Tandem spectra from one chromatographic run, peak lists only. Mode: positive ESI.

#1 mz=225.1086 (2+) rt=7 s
101.009|6%
119.019|71%
124.025|5%
137.029|47%
142.035|100%
160.046|46%
161.066|34%
179.077|35%
196.168|2%
207.149|2%
227.041|10%

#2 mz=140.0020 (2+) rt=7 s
56.966|14%
70.066|6%
80.815|5%
91.475|5%
98.976|86%
113.073|5%
116.973|11%
116.986|80%
131.975|5%
134.996|100%
153.007|26%

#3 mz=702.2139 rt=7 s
52.148|89%
54.363|84%
56.761|75%
64.568|78%
93.370|100%
96.529|97%
98.986|84%

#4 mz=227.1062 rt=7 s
121.017|92%
139.027|39%
144.032|100%
162.043|49%
163.063|36%
167.056|25%
181.075|29%

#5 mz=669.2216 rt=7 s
59.593|71%
59.693|63%
92.155|100%
127.295|88%
242.167|90%
268.254|78%

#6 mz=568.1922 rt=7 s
64.637|66%
69.720|65%
159.085|82%
165.730|81%
186.263|82%
227.145|100%

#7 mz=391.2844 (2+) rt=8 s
50.703|26%
61.291|33%
63.606|29%
70.576|33%
71.086|39%
90.478|35%
93.314|34%
122.763|32%
124.552|33%
149.023|100%
215.530|34%
220.263|35%

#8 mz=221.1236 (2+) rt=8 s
50.065|69%
50.660|66%
58.590|72%
68.401|79%
92.400|100%
119.020|100%
135.876|86%

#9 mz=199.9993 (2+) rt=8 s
51.443|3%
56.721|4%
60.705|4%
60.709|4%
78.432|4%
98.976|62%
114.983|13%
116.986|76%
132.993|7%
134.997|100%
135.050|10%
153.007|34%
153.967|13%
158.012|7%
158.972|11%
175.080|5%
176.983|40%
203.485|5%

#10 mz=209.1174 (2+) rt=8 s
51.364|4%
67.804|4%
67.808|4%
85.219|5%
85.789|4%
135.081|46%
149.045|12%
163.021|6%
165.286|5%
167.056|100%
204.819|4%

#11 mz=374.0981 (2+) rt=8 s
63.756|32%
64.938|30%
76.871|29%
82.343|30%
91.058|100%
98.193|34%
102.527|36%
189.283|35%
207.758|33%
389.603|35%

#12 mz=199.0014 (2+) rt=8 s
57.238|15%
102.497|20%
108.253|20%
116.973|48%
116.986|54%
120.967|22%
131.996|23%
134.996|55%
153.007|37%
175.985|100%
176.024|22%
195.128|21%

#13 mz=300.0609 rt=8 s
69.123|46%
78.651|44%
85.977|45%
96.498|50%
104.624|41%
108.510|44%
112.219|54%
179.766|49%
300.063|100%

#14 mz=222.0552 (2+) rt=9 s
60.417|9%
68.230|9%
88.633|10%
98.976|81%
116.986|84%
134.997|100%
140.002|19%
153.007|28%
158.012|66%
170.330|11%
176.023|21%

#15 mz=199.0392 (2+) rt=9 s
57.488|20%
58.153|23%
61.983|21%
68.403|24%
83.827|26%
91.213|23%
98.976|40%
105.771|27%
116.972|46%
116.986|42%
117.185|22%
131.995|39%
161.616|21%
175.985|100%
176.023|34%
177.123|24%
177.263|27%

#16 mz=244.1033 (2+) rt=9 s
66.129|3%
68.207|3%
101.009|11%
114.502|3%
119.019|99%
137.030|67%
142.035|60%
149.544|3%
152.886|3%
160.046|25%
161.066|100%
179.039|4%
179.076|85%
184.081|6%
202.092|4%

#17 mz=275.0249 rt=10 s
119.019|27%
135.003|100%
159.051|24%
162.166|15%
231.036|20%

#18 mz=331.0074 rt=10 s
80.949|44%
96.922|88%
98.919|30%
104.993|60%
180.183|18%
191.040|100%
286.914|19%

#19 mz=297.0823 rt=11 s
62.983|49%
80.949|69%
91.058|24%
96.922|48%
98.920|19%
132.987|55%
162.999|21%
181.008|43%
184.793|18%
230.862|18%
283.030|100%

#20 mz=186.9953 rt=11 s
104.993|100%

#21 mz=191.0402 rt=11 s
62.983|3%
167.056|1%
173.030|15%
191.040|100%

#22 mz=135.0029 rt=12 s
53.231|2%
55.837|2%
62.717|2%
62.983|27%
73.259|2%
104.993|5%
135.003|100%

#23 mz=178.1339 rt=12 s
62.983|1%
110.969|1%
178.134|100%

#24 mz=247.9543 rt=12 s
82.946|100%
86.013|4%
104.993|37%
105.996|36%
170.799|3%
207.109|4%

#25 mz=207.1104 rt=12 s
62.983|3%
80.948|3%
91.897|2%
207.111|100%

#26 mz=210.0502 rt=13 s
55.418|11%
56.508|12%
60.434|10%
74.742|11%
90.824|12%
122.940|14%
159.716|14%
186.517|12%
210.050|100%

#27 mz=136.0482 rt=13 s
100.009|1%
136.048|100%

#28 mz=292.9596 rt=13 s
128.954|100%

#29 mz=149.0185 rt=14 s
62.983|100%
105.753|5%
149.022|21%

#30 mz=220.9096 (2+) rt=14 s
80.949|100%
104.993|9%

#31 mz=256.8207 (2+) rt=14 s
80.949|100%
82.946|33%
138.906|6%
140.903|6%

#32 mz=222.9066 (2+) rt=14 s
80.949|100%
82.946|99%
104.993|23%
140.903|3%
164.920|3%
225.043|11%

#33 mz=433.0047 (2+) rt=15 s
80.949|12%
82.946|5%
104.993|100%
128.954|12%
186.995|63%
198.862|3%
268.998|7%

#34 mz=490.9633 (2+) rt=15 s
80.949|63%
82.946|7%
104.993|100%
128.954|30%
138.907|3%
140.903|2%
162.951|7%
186.995|74%
196.865|4%
198.862|6%
244.954|37%
256.820|4%
268.998|22%

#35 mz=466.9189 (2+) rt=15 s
80.949|96%
104.993|100%
128.954|27%
162.951|9%
186.995|42%
220.910|7%
244.954|63%
268.997|7%

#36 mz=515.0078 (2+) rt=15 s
80.949|8%
82.945|4%
104.993|96%
128.954|26%
186.995|100%
220.910|3%
222.907|3%
268.998|41%

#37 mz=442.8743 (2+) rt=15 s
80.949|100%
104.993|65%
128.954|16%
162.951|7%
186.995|17%
196.865|2%
220.910|18%
244.954|39%

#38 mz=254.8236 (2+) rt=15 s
80.949|100%
138.906|8%

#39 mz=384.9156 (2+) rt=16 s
80.949|100%
104.993|88%
128.954|13%
162.951|9%
186.995|22%
244.953|10%

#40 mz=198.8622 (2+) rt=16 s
80.949|100%
82.946|49%

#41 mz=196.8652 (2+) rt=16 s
80.949|100%

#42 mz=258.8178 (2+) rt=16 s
80.949|99%
82.946|100%
138.907|3%
140.903|12%
142.901|2%
154.969|8%

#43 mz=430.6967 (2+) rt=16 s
80.949|100%
82.946|16%
138.906|14%
140.903|5%
196.865|17%
198.862|11%
254.824|7%
256.821|7%

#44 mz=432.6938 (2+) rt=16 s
80.949|100%
82.946|38%
104.993|82%
128.954|7%
138.906|10%
140.903|9%
186.995|49%
196.865|11%
198.862|21%
200.859|6%
254.824|2%
256.820|11%
258.818|5%
268.998|6%

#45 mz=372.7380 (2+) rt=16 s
80.949|100%
82.946|19%
91.058|5%
138.906|18%
140.903|11%
196.865|13%
198.862|13%
254.823|2%
256.821|3%

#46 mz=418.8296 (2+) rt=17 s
80.949|100%
104.993|30%
128.953|5%
135.003|2%
138.906|7%
162.951|6%
186.996|5%
196.865|7%
220.909|22%
244.954|10%

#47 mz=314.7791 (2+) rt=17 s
80.949|100%
82.946|22%
138.906|6%
140.904|3%
196.865|5%
198.862|4%

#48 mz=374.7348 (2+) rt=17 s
80.949|100%
82.946|49%
128.954|9%
138.907|14%
140.904|21%
196.865|7%
198.862|20%
200.859|7%
256.821|4%
258.818|3%

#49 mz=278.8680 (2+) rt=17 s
80.949|100%
104.993|9%
138.907|4%

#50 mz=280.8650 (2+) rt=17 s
80.949|100%
82.946|47%
104.993|15%
140.904|4%
164.920|3%

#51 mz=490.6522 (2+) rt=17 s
80.949|100%
82.946|19%
104.993|64%
128.953|14%
138.906|11%
140.904|8%
162.951|4%
186.995|50%
196.865|12%
198.862|19%
200.859|3%
244.954|27%
254.823|4%
256.821|12%
258.817|5%
268.998|15%

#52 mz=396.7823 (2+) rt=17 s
80.949|100%
82.946|27%
104.993|13%
138.907|12%
140.904|8%
162.951|2%
196.865|9%
198.862|10%
220.910|14%
222.907|9%

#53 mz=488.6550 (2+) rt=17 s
58.726|2%
62.983|2%
79.438|2%
80.949|100%
82.946|15%
91.497|3%
92.155|4%
108.025|2%
110.731|3%
135.003|6%
138.907|31%
140.904|10%
149.018|4%
155.471|2%
196.865|32%
198.862|22%
237.870|3%
254.824|18%
256.821|18%

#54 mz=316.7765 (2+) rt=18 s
80.949|100%
82.946|66%
121.923|2%
136.049|6%
138.906|5%
140.903|11%
154.969|7%
198.863|7%
200.858|4%
212.972|6%
232.232|2%
280.963|4%

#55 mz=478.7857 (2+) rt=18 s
64.374|3%
80.323|3%
80.949|100%
82.946|25%
92.155|3%
97.260|3%
104.993|45%
128.954|25%
138.906|4%
140.904|4%
162.951|5%
186.996|10%
196.865|7%
198.862|9%
199.083|3%
220.910|23%
222.907|14%
244.953|13%
246.952|4%
256.819|5%
312.943|3%
416.532|3%

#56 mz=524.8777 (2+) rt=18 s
65.683|2%
70.586|2%
72.215|2%
80.949|100%
85.000|2%
85.776|2%
88.614|2%
104.993|95%
128.954|38%
162.951|16%
186.995|47%
220.910|23%
244.954|79%
268.998|8%
334.713|3%
370.972|3%
372.251|3%
421.747|3%
540.160|3%

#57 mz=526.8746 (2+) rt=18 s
60.622|2%
60.982|2%
69.349|3%
80.949|75%
82.946|33%
91.819|3%
98.675|3%
100.373|3%
104.993|100%
113.588|3%
128.954|53%
150.237|3%
162.951|10%
164.948|4%
186.995|43%
220.910|9%
222.906|12%
244.954|59%
246.951|32%
268.998|6%
326.997|3%
512.272|3%

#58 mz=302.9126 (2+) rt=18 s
62.983|2%
80.949|100%
104.993|48%
128.954|36%
162.952|3%
163.034|4%
186.996|3%
220.909|2%

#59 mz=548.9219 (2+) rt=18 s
80.949|89%
82.946|7%
88.345|2%
95.089|2%
96.922|2%
104.993|100%
128.954|43%
138.906|4%
162.951|9%
186.995|59%
196.865|6%
198.862|8%
220.201|2%
220.910|5%
244.954|85%
254.824|6%
256.821|10%
265.127|3%
268.998|22%
346.945|3%
424.976|2%
543.643|3%

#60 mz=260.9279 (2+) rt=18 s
62.983|28%
80.949|13%
82.946|20%
96.922|100%
120.967|5%

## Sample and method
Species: Homo sapiens
Mass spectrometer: Thermo Scientific Q Exactive Orbitrap
Treatment: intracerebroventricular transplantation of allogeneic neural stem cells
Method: lipidomics positive mode
Material: cerebrospinal fluid
Time: 12 months after transplantation
Clinical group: secondary progressive multiple sclerosis
Sample: time group: FU12
Title: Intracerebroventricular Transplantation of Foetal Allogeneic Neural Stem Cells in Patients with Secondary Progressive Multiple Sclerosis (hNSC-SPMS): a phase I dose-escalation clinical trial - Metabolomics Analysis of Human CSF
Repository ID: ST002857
